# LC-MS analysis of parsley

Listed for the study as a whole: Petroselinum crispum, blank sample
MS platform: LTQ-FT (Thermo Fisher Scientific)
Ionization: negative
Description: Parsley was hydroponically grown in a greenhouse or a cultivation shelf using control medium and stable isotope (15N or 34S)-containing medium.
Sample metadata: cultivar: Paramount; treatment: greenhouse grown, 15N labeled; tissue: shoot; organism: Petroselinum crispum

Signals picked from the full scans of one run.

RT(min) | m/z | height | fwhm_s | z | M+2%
11.27 | 802.7439 | 2.1e4 | 11 | - | -
11.27 | 702.7117 | 2.1e4 | 18 | - | -
11.27 | 709.7010 | 2.0e4 | 20 | 1 | -
11.27 | 1010.5520 | 2.0e4 | 14 | - | -
11.27 | 667.7200 | 1.9e4 | 16 | - | -
11.27 | 1095.5122 | 1.9e4 | 18 | 1 | 107
11.27 | 364.8698 | 1.8e4 | 18 | - | -
11.27 | 534.7907 | 1.7e4 | 16 | - | -
11.27 | 792.6620 | 1.7e4 | 18 | - | -
11.27 | 793.6620 | 1.7e4 | 13 | 1 | -
11.27 | 1180.4745 | 1.7e4 | 20 | - | -
11.27 | 752.6797 | 1.7e4 | 13 | - | -
11.27 | 876.6232 | 1.6e4 | 9 | - | -
11.31 | 1381.2824 | 3.0e4 | 36 | - | -
11.31 | 1014.5319 | 2.6e4 | 18 | 1 | 36
11.31 | 609.0656 | 2.3e4 | 9 | - | -
11.31 | 409.2811 | 1.9e4 | 41 | - | -
11.31 | 1057.5120 | 1.8e4 | 18 | - | -
11.35 | 892.5745 | 7.6e4 | 12 | - | -
11.35 | 1058.4982 | 6.6e4 | 12 | - | -
11.35 | 348.8539 | 5.6e4 | 12 | - | -
11.35 | 736.6701 | 5.1e4 | 14 | - | -
11.35 | 858.5873 | 3.8e4 | 9 | - | -
11.35 | 930.5731 | 2.8e4 | 12 | - | -
11.35 | 1062.4954 | 2.7e4 | 12 | - | -
11.35 | 386.8098 | 2.6e4 | 12 | - | -
11.35 | 790.6399 | 2.3e4 | 9 | - | -
11.35 | 719.6689 | 2.3e4 | 20 | - | -
11.35 | 889.5922 | 2.3e4 | 14 | - | -
11.35 | 706.6804 | 2.2e4 | 9 | - | -
11.35 | 894.5733 | 2.1e4 | 9 | - | -
11.35 | 978.5339 | 2.1e4 | 14 | - | -
11.35 | 1098.4942 | 1.9e4 | 18 | 1 | -
11.35 | 760.6107 | 1.8e4 | 12 | - | -
11.38 | 724.6525 | 8.2e4 | 12 | - | -
11.38 | 808.6140 | 7.5e4 | 12 | - | -
11.38 | 974.5373 | 7.3e4 | 12 | 1 | 98
11.38 | 432.8153 | 6.9e4 | 12 | - | -
11.38 | 1060.4978 | 6.8e4 | 12 | - | -
11.38 | 602.7356 | 5.8e4 | 12 | - | -
11.38 | 638.6933 | 5.6e4 | 9 | - | -
11.38 | 554.7326 | 5.6e4 | 9 | - | -
11.38 | 686.6963 | 5.4e4 | 9 | - | -
11.38 | 581.6179 | 4.5e4 | 12 | - | -
11.38 | 650.0382 | 4.0e4 | 39 | - | -
11.38 | 1142.4583 | 4.0e4 | 14 | 1 | 109
11.38 | 526.2278 | 3.8e4 | 19 | - | -
11.38 | 804.6313 | 3.8e4 | 23 | 1 | -
11.38 | 860.5870 | 3.7e4 | 16 | - | -
11.38 | 518.7743 | 3.7e4 | 12 | - | -
11.38 | 762.6505 | 3.6e4 | 9 | - | -
11.38 | 1182.4143 | 3.5e4 | 9 | - | -
11.38 | 640.6919 | 3.5e4 | 9 | - | -
11.38 | 470.7711 | 3.4e4 | 9 | - | -
11.38 | 613.9246 | 3.3e4 | 34 | - | -
11.38 | 690.6624 | 3.2e4 | 21 | - | -
11.38 | 1180.4155 | 3.1e4 | 9 | - | -
11.38 | 736.7069 | 2.9e4 | 36 | - | -
11.38 | 264.8924 | 2.8e4 | 9 | - | -
11.38 | 761.6511 | 2.7e4 | 9 | - | -
11.38 | 846.6117 | 2.7e4 | 9 | - | -
11.38 | 552.5354 | 2.7e4 | 21 | - | -
11.38 | 480.4673 | 2.6e4 | 46 | - | -
11.38 | 434.8130 | 2.1e4 | 12 | - | -
11.38 | 1184.4124 | 2.0e4 | 9 | - | -
11.38 | 958.5627 | 2.0e4 | 12 | - | -
11.38 | 442.0323 | 2.0e4 | 17 | - | -
11.38 | 409.2866 | 1.7e4 | 21 | - | -
11.38 | 920.8756 | 1.7e4 | 36 | - | -
11.42 | 552.7630 | 2.3e4 | 30 | - | -
11.46 | 382.8420 | 7.7e4 | 32 | - | -
11.46 | 212.9210 | 5.3e4 | 30 | - | -
11.46 | 298.8808 | 4.3e4 | 26 | - | -
11.46 | 649.9920 | 3.5e4 | 16 | - | -
11.46 | 526.1892 | 3.2e4 | 30 | - | -
11.46 | 838.6175 | 2.8e4 | 9 | - | -
11.50 | 1044.5016 | 5.3e4 | 9 | - | -
11.50 | 212.9213 | 4.7e4 | 14 | - | -
11.50 | 710.6546 | 4.5e4 | 9 | - | -
11.50 | 1042.5048 | 4.2e4 | 9 | - | -
11.50 | 526.2348 | 3.7e4 | 19 | - | -
11.50 | 1128.4628 | 3.7e4 | 9 | - | -
11.50 | 962.5397 | 3.5e4 | 9 | - | -
11.50 | 480.4755 | 2.5e4 | 14 | - | -
11.50 | 1212.4257 | 2.5e4 | 9 | - | -
11.50 | 1126.4649 | 2.3e4 | 11 | - | -
11.50 | 880.5937 | 1.8e4 | 9 | - | -
11.54 | 454.7765 | 9.0e4 | 9 | - | -
11.54 | 370.8151 | 7.9e4 | 12 | - | -
11.54 | 540.7351 | 7.8e4 | 12 | - | -
11.54 | 794.6159 | 5.5e4 | 9 | - | -
11.54 | 698.6277 | 5.3e4 | 9 | - | -
11.54 | 456.7741 | 4.4e4 | 12 | - | -
11.54 | 878.5776 | 4.3e4 | 9 | - | -
11.54 | 526.1988 | 3.6e4 | 41 | - | -
11.54 | 286.8539 | 3.6e4 | 12 | - | -
11.54 | 626.6941 | 3.6e4 | 9 | - | -
11.54 | 650.0107 | 3.5e4 | 39 | - | -
11.54 | 696.6311 | 3.4e4 | 9 | - | -
11.54 | 614.6674 | 3.3e4 | 9 | - | -
11.54 | 225.0612 | 3.0e4 | 16 | - | -
11.54 | 952.5100 | 2.9e4 | 12 | - | -
11.54 | 372.8124 | 2.9e4 | 9 | - | -
11.54 | 480.4446 | 2.8e4 | 32 | - | -
11.54 | 530.7065 | 2.7e4 | 9 | - | -
11.54 | 690.6329 | 2.6e4 | 16 | - | -
11.54 | 552.5106 | 2.4e4 | 67 | - | -
11.54 | 542.7330 | 2.3e4 | 14 | - | -
11.54 | 644.8684 | 2.3e4 | 12 | - | -
11.54 | 409.2663 | 1.7e4 | 16 | - | -
11.58 | 581.5973 | 4.2e4 | 18 | - | -
11.58 | 650.0241 | 4.0e4 | 11 | - | -
11.58 | 526.2098 | 3.8e4 | 16 | - | -
11.58 | 736.6910 | 3.2e4 | 16 | - | -
11.58 | 392.9846 | 3.0e4 | 14 | - | -
11.58 | 552.5238 | 2.9e4 | 21 | - | -
11.58 | 1105.0227 | 2.7e4 | 14 | - | -
11.58 | 309.0230 | 2.5e4 | 11 | - | -
11.58 | 476.9455 | 2.3e4 | 11 | - | -
11.62 | 526.2164 | 4.7e4 | 16 | - | -
11.62 | 225.0620 | 4.3e4 | 14 | - | -
11.62 | 480.4594 | 3.2e4 | 21 | - | -
11.62 | 690.6475 | 3.0e4 | 18 | - | -
11.62 | 442.0239 | 2.1e4 | 48 | - | -
11.62 | 850.0237 | 2.0e4 | 18 | - | -
11.69 | 581.5852 | 3.9e4 | 29 | - | -
11.69 | 313.1039 | 3.3e4 | 9 | - | -
11.69 | 650.0021 | 3.1e4 | 17 | - | -
11.69 | 613.8930 | 2.4e4 | 11 | - | -
11.69 | 480.4383 | 2.2e4 | 7 | - | -
11.69 | 849.9953 | 1.7e4 | 20 | - | -
11.73 | 327.1194 | 7.2e4 | 11 | 1 | -
11.76 | 295.1186 | 4.9e4 | 9 | - | -
11.76 | 519.0941 | 3.0e4 | 6 | - | -
11.76 | 650.0213 | 2.2e4 | 13 | - | -
11.80 | 333.0752 | 7.1e4 | 15 | - | -
11.80 | 377.0857 | 7.0e4 | 18 | 1 | 35
11.80 | 563.1044 | 2.6e4 | 11 | - | -
11.80 | 675.1908 | 2.5e4 | 11 | - | -
11.80 | 561.1487 | 2.0e4 | 13 | - | -
11.83 | 331.1192 | 3.4e4 | 13 | - | -
11.83 | 479.1822 | 3.4e4 | 11 | - | -
11.83 | 147.0563 | 3.0e4 | 15 | - | -
11.83 | 673.2345 | 2.9e4 | 9 | - | -
11.83 | 526.1756 | 2.0e4 | 20 | - | -
11.83 | 613.8675 | 1.9e4 | 18 | - | -
11.83 | 475.1434 | 1.8e4 | 20 | - | -
11.83 | 294.1223 | 1.7e4 | 11 | - | -
11.87 | 147.0558 | 8.1e4 | 15 | - | -
11.87 | 629.2451 | 4.4e4 | 11 | 1 | -
11.87 | 341.1092 | 3.7e4 | 17 | - | -
11.87 | 741.3308 | 3.3e4 | 9 | 1 | -
11.87 | 387.1144 | 2.5e4 | 17 | - | -
11.87 | 613.9049 | 2.0e4 | 22 | - | -
11.87 | 585.2345 | 1.9e4 | 11 | - | -
11.87 | 583.2790 | 1.8e4 | 9 | - | -
11.87 | 488.1752 | 1.7e4 | 13 | - | -
11.91 | 417.1510 | 4.7e4 | 11 | - | -
11.91 | 287.1295 | 2.7e4 | 13 | - | -
11.91 | 398.2190 | 2.5e4 | 9 | - | -
11.91 | 539.2891 | 2.2e4 | 9 | - | -
11.91 | 651.3755 | 2.1e4 | 9 | - | -
11.91 | 385.1874 | 1.9e4 | 9 | - | -
11.91 | 639.2731 | 1.8e4 | 13 | - | -
11.95 | 269.0882 | 1.7e4 | 11 | - | -
11.99 | 399.2029 | 4.5e4 | 11 | - | -
11.99 | 387.1405 | 1.9e4 | 11 | - | -
11.99 | 237.0614 | 1.7e4 | 17 | - | -
12.02 | 147.0426 | 3.3e4 | 8 | - | -
12.02 | 581.5787 | 2.5e4 | 26 | - | -
12.05 | 327.1194 | 9.0e4 | 11 | 1 | -
12.05 | 489.1590 | 6.7e4 | 18 | 1 | -
12.05 | 195.0509 | 5.4e4 | 25 | - | -
12.05 | 399.1897 | 4.6e4 | 11 | - | -
12.05 | 581.6085 | 2.6e4 | 13 | - | -
12.05 | 526.2176 | 2.4e4 | 17 | - | -
12.05 | 417.1378 | 2.2e4 | 11 | - | -
12.05 | 651.2243 | 1.8e4 | 18 | - | -
12.05 | 736.7011 | 1.7e4 | 20 | - | -
12.05 | 552.5294 | 1.7e4 | 11 | - | -
12.09 | 195.0506 | 5.0e4 | 11 | - | -
12.09 | 237.0615 | 4.7e4 | 24 | - | -
12.09 | 405.1426 | 4.4e4 | 11 | - | -
12.09 | 417.1246 | 2.8e4 | 11 | - | -
12.09 | 387.1275 | 2.6e4 | 9 | - | -
12.13 | 651.2110 | 6.5e4 | 14 | 1 | -
12.13 | 147.0427 | 6.2e4 | 13 | - | -
12.13 | 215.0330 | 3.7e4 | 12 | - | -
12.13 | 355.0881 | 2.5e4 | 35 | 1 | -
12.13 | 277.0333 | 1.8e4 | 11 | - | -
12.13 | 1381.2742 | 1.7e4 | 20 | - | -
12.13 | 333.0489 | 1.6e4 | 16 | - | -
12.17 | 225.0616 | 5.8e4 | 16 | 1 | -
12.20 | 329.1219 | 7.8e4 | 18 | 1 | -
12.20 | 195.0513 | 4.3e4 | 20 | 1 | -
12.28 | 217.0487 | 3.6e4 | 15 | - | -
12.28 | 217.0479 | 3.3e4 | 20 | - | -
12.28 | 581.6339 | 1.8e4 | 20 | - | -
12.28 | 399.1274 | 1.8e4 | 16 | - | -
12.36 | 225.0617 | 4.1e4 | 25 | - | -
12.36 | 529.1303 | 3.4e4 | 13 | - | -
12.36 | 409.1560 | 2.7e4 | 11 | - | -
12.36 | 526.2236 | 2.2e4 | 22 | - | -
12.36 | 1381.3239 | 1.7e4 | 20 | - | -
12.40 | 441.1013 | 3.4e4 | 15 | - | -
12.40 | 873.2602 | 3.3e4 | 9 | - | -
12.40 | 687.2554 | 3.0e4 | 9 | - | -
12.40 | 491.1875 | 2.6e4 | 11 | - | -
12.40 | 731.2448 | 1.9e4 | 10 | - | -
12.40 | 689.1670 | 1.9e4 | 9 | - | -
12.43 | 893.2969 | 6.2e4 | 8 | 1 | -
12.43 | 733.2603 | 5.7e4 | 10 | 1 | -
12.43 | 387.1145 | 3.6e4 | 15 | 1 | -
12.43 | 239.0774 | 3.3e4 | 17 | - | -
12.43 | 379.1015 | 3.3e4 | 10 | - | -
12.43 | 537.1670 | 3.2e4 | 17 | - | -
12.43 | 419.1405 | 3.1e4 | 26 | - | -
12.43 | 207.0513 | 2.6e4 | 38 | - | -
12.43 | 1033.2974 | 2.5e4 | 6 | - | -
12.43 | 650.0457 | 2.5e4 | 15 | - | -
12.43 | 847.2918 | 2.4e4 | 6 | - | -
12.43 | 613.9341 | 2.2e4 | 19 | - | -
12.43 | 480.4712 | 1.9e4 | 17 | - | -
12.46 | 539.1385 | 7.7e4 | 15 | 1 | 27
12.46 | 237.0620 | 5.4e4 | 24 | 1 | -
12.46 | 523.1671 | 3.7e4 | 10 | - | -
12.46 | 583.2091 | 3.0e4 | 8 | - | -
12.46 | 581.6237 | 2.7e4 | 17 | - | -
12.46 | 995.3434 | 2.6e4 | 8 | 1 | -
12.46 | 526.2332 | 2.5e4 | 15 | - | -
12.46 | 539.1830 | 2.0e4 | 10 | - | -
12.46 | 883.2691 | 2.0e4 | 10 | 1 | 36
12.46 | 613.9428 | 1.9e4 | 26 | - | -
12.46 | 690.6830 | 1.7e4 | 24 | - | -
12.46 | 480.4771 | 1.7e4 | 20 | - | -
12.46 | 736.7160 | 1.7e4 | 19 | - | -
12.46 | 593.1235 | 1.6e4 | 6 | - | -
12.49 | 751.2490 | 8.3e4 | 13 | 1 | 8
12.49 | 509.0664 | 5.4e4 | 18 | - | -
12.49 | 165.0402 | 5.1e4 | 28 | - | -
12.49 | 699.2194 | 4.9e4 | 17 | 1 | -
12.49 | 239.0777 | 2.8e4 | 19 | - | -
12.49 | 1155.3819 | 2.7e4 | 10 | 1 | -
12.49 | 743.2467 | 2.7e4 | 10 | 1 | -
12.49 | 853.1984 | 2.6e4 | 9 | - | -
12.49 | 945.2706 | 2.4e4 | 13 | 1 | -
12.49 | 207.0507 | 2.3e4 | 17 | - | -
12.49 | 697.2039 | 2.3e4 | 13 | 1 | -
12.49 | 1027.3360 | 2.3e4 | 19 | 1 | -
12.53 | 1013.2356 | 8.3e4 | 13 | 1 | 17
12.53 | 601.1385 | 6.5e4 | 19 | 1 | 8
12.53 | 771.0509 | 3.5e4 | 13 | - | -
12.53 | 347.1197 | 2.9e4 | 26 | - | -
12.53 | 843.1793 | 2.3e4 | 15 | 1 | -
12.53 | 1415.4572 | 2.3e4 | 11 | 1 | -
12.53 | 813.1685 | 2.1e4 | 18 | 1 | -
12.53 | 750.2367 | 2.0e4 | 18 | - | -
12.53 | 1013.3428 | 1.7e4 | 15 | 1 | -
12.53 | 1043.3072 | 1.6e4 | 13 | - | -
12.57 | 165.0407 | 5.8e4 | 13 | - | -
12.57 | 1011.2194 | 5.0e4 | 15 | 1 | -
12.57 | 1187.3743 | 3.5e4 | 13 | 1 | -
12.57 | 1245.4018 | 2.8e4 | 13 | 1 | 27
12.57 | 1413.4411 | 2.3e4 | 9 | - | -
12.57 | 1105.3075 | 2.2e4 | 15 | 1 | -
12.57 | 713.2364 | 2.1e4 | 13 | - | -
12.57 | 1275.3287 | 2.1e4 | 11 | 1 | -
12.57 | 1025.3211 | 1.8e4 | 16 | 1 | -
12.57 | 1215.3888 | 1.8e4 | 13 | 1 | -
12.57 | 851.1827 | 1.7e4 | 20 | - | -
12.61 | 771.1577 | 6.6e4 | 14 | 1 | -
12.61 | 1173.3798 | 4.3e4 | 11 | 1 | 21
12.61 | 581.6099 | 1.8e4 | 14 | - | -
12.61 | 1011.3258 | 1.8e4 | 11 | 1 | -
12.64 | 749.2330 | 8.9e4 | 18 | - | -
12.64 | 639.1993 | 4.2e4 | 27 | 1 | -
12.64 | 243.0493 | 3.6e4 | 20 | - | -
12.64 | 611.1214 | 2.2e4 | 22 | - | -
12.68 | 479.1621 | 7.6e4 | 14 | 1 | -
12.68 | 881.2751 | 2.8e4 | 16 | 1 | -
12.68 | 721.2383 | 2.5e4 | 11 | - | -
12.68 | 609.1058 | 2.0e4 | 16 | - | -
12.68 | 508.1606 | 1.8e4 | 16 | - | -
12.72 | 551.1835 | 6.8e4 | 27 | 1 | -
12.72 | 719.2230 | 3.8e4 | 23 | 1 | -
12.76 | 521.1727 | 2.7e4 | 20 | 1 | -
12.76 | 339.0744 | 2.7e4 | 11 | - | -
12.79 | 375.0912 | 7.8e4 | 7 | 1 | -
12.79 | 1253.4086 | 6.1e4 | 14 | 1 | -
12.79 | 569.1701 | 1.7e4 | 14 | 1 | -
12.83 | 811.2360 | 3.5e4 | 16 | 1 | -
12.83 | 309.0637 | 2.2e4 | 11 | - | -
12.83 | 477.0399 | 1.9e4 | 9 | - | -
12.87 | 347.0965 | 3.2e4 | 12 | - | -
12.87 | 519.1570 | 3.1e4 | 12 | - | -
12.87 | 651.1161 | 3.0e4 | 12 | 1 | -
12.87 | 879.2596 | 2.0e4 | 9 | 1 | -
12.91 | 579.1784 | 7.9e4 | 12 | - | -
12.91 | 689.2127 | 3.4e4 | 12 | - | -
12.91 | 277.0960 | 3.1e4 | 9 | - | -
12.91 | 439.0863 | 2.8e4 | 11 | - | -
12.91 | 819.1554 | 2.6e4 | 9 | - | -
12.91 | 521.1522 | 2.0e4 | 33 | - | -
12.91 | 267.0725 | 1.8e4 | 14 | - | -
12.91 | 781.2644 | 1.8e4 | 12 | - | -
12.95 | 1033.2991 | 8.9e4 | 9 | 1 | -
12.95 | 609.1889 | 7.2e4 | 11 | 1 | -
12.95 | 961.3279 | 6.7e4 | 9 | - | -
12.95 | 819.2619 | 6.4e4 | 11 | 1 | -
12.95 | 377.0861 | 4.7e4 | 32 | 1 | -
12.95 | 781.2036 | 4.2e4 | 9 | - | -
12.95 | 1251.3893 | 3.8e4 | 9 | - | -
12.95 | 951.3048 | 3.3e4 | 9 | - | -
12.95 | 405.0939 | 3.0e4 | 27 | - | -
12.95 | 535.1523 | 2.9e4 | 16 | 1 | -
12.95 | 1303.4458 | 2.7e4 | 6 | - | -
12.95 | 581.6389 | 2.6e4 | 19 | - | -
12.95 | 526.2458 | 2.4e4 | 19 | - | -
12.95 | 650.0656 | 2.4e4 | 18 | - | -
12.95 | 921.2952 | 2.0e4 | 9 | - | -
12.95 | 613.9519 | 2.0e4 | 18 | - | -
12.95 | 863.2684 | 2.0e4 | 9 | - | -
12.95 | 893.2884 | 1.8e4 | 8 | - | -
12.95 | 777.2286 | 1.7e4 | 9 | - | -
12.95 | 349.0678 | 1.7e4 | 9 | - | -
12.99 | 1161.3800 | 2.3e4 | 8 | - | -
12.99 | 1376.4210 | 1.7e4 | 8 | - | -
12.99 | 745.2021 | 1.6e4 | 11 | - | -
13.02 | 729.2033 | 6.2e4 | 22 | - | -
13.02 | 673.1974 | 1.7e4 | 15 | 1 | -
13.09 | 581.6081 | 2.6e4 | 15 | - | -
13.09 | 526.2179 | 2.5e4 | 10 | - | -
13.09 | 613.9191 | 2.1e4 | 15 | - | -
13.09 | 736.6983 | 1.9e4 | 13 | - | -
13.09 | 690.6563 | 1.9e4 | 24 | - | -
13.09 | 552.5294 | 1.7e4 | 22 | - | -
13.13 | 683.2089 | 5.3e4 | 22 | 1 | -
13.13 | 405.0902 | 2.1e4 | 22 | 1 | -
13.13 | 404.1051 | 1.9e4 | 22 | - | -
13.16 | 387.1068 | 1.8e4 | 18 | - | -
13.20 | 526.2286 | 2.9e4 | 19 | - | -
13.20 | 480.4718 | 2.0e4 | 25 | - | -
13.20 | 729.1905 | 2.0e4 | 16 | 1 | 20
13.24 | 727.2156 | 3.5e4 | 26 | 1 | -
13.24 | 581.6189 | 3.4e4 | 11 | - | -
13.24 | 650.0441 | 3.1e4 | 19 | - | -
13.24 | 552.5397 | 1.8e4 | 30 | - | -
13.24 | 850.0523 | 1.7e4 | 30 | - | -
13.24 | 686.2341 | 1.7e4 | 22 | - | -
13.27 | 732.2083 | 5.4e4 | 15 | 2 | -
13.27 | 1416.4443 | 2.2e4 | 13 | 2 | -
13.27 | 533.1362 | 2.0e4 | 17 | - | -
13.31 | 719.2025 | 9.3e4 | 17 | 1 | 28
13.31 | 903.2675 | 7.3e4 | 15 | 1 | -
13.31 | 1233.4002 | 7.3e4 | 11 | 1 | 26
13.31 | 207.0514 | 4.8e4 | 13 | - | -
13.31 | 207.0510 | 3.8e4 | 24 | - | -
13.31 | 903.7681 | 3.4e4 | 19 | 2 | -
13.31 | 613.9377 | 2.1e4 | 20 | - | -
13.31 | 191.0549 | 1.8e4 | 11 | - | -
13.31 | 431.1046 | 1.7e4 | 19 | - | -
13.35 | 933.2938 | 7.3e4 | 13 | 1 | -
13.35 | 591.1778 | 6.0e4 | 12 | 1 | -
13.35 | 1074.3267 | 5.8e4 | 15 | 2 | -
13.35 | 1245.3839 | 4.6e4 | 15 | 2 | -
13.35 | 845.2771 | 3.8e4 | 10 | 1 | -
13.35 | 1061.3189 | 3.2e4 | 13 | 1 | 37
13.38 | 781.2043 | 5.0e4 | 19 | 1 | -
13.38 | 1123.3146 | 2.6e4 | 17 | 1 | -
13.38 | 1381.3023 | 2.5e4 | 28 | - | -
13.38 | 977.2368 | 2.1e4 | 8 | - | -
13.38 | 1275.4106 | 2.0e4 | 12 | 1 | -
13.38 | 1251.3864 | 2.0e4 | 8 | - | -
13.38 | 579.1783 | 1.9e4 | 17 | - | -
13.41 | 711.2200 | 6.1e4 | 10 | 1 | -
13.41 | 551.1832 | 6.0e4 | 12 | 1 | -
13.41 | 781.1883 | 5.1e4 | 32 | 1 | -
13.41 | 1053.3357 | 4.5e4 | 12 | 1 | 29
13.45 | 1379.4553 | 4.2e4 | 10 | 1 | -
13.45 | 1155.3501 | 2.3e4 | 12 | 2 | -
13.45 | 713.2353 | 2.0e4 | 12 | - | -
13.45 | 601.1379 | 1.8e4 | 19 | - | -
13.45 | 1447.4205 | 1.7e4 | 15 | - | -
13.45 | 779.1842 | 1.6e4 | 12 | - | -
13.48 | 533.1610 | 7.6e4 | 27 | 1 | -
13.48 | 439.0764 | 6.1e4 | 38 | 1 | -
13.48 | 503.1618 | 5.9e4 | 21 | 1 | -
13.48 | 925.2425 | 5.4e4 | 17 | 1 | -
13.48 | 526.2337 | 4.6e4 | 10 | - | -
13.48 | 581.6247 | 4.3e4 | 30 | - | -
13.48 | 1267.3593 | 4.3e4 | 15 | 1 | -
13.48 | 695.2043 | 3.8e4 | 12 | - | -
13.48 | 650.0499 | 3.7e4 | 8 | - | -
13.48 | 601.1287 | 2.9e4 | 17 | - | -
13.48 | 480.4749 | 2.9e4 | 13 | - | -
13.48 | 552.5447 | 2.9e4 | 15 | - | -
13.48 | 1105.0535 | 2.5e4 | 32 | - | -
13.48 | 391.1053 | 2.2e4 | 11 | - | -
13.48 | 943.2562 | 2.0e4 | 15 | 1 | -
13.48 | 442.0363 | 1.9e4 | 26 | - | -
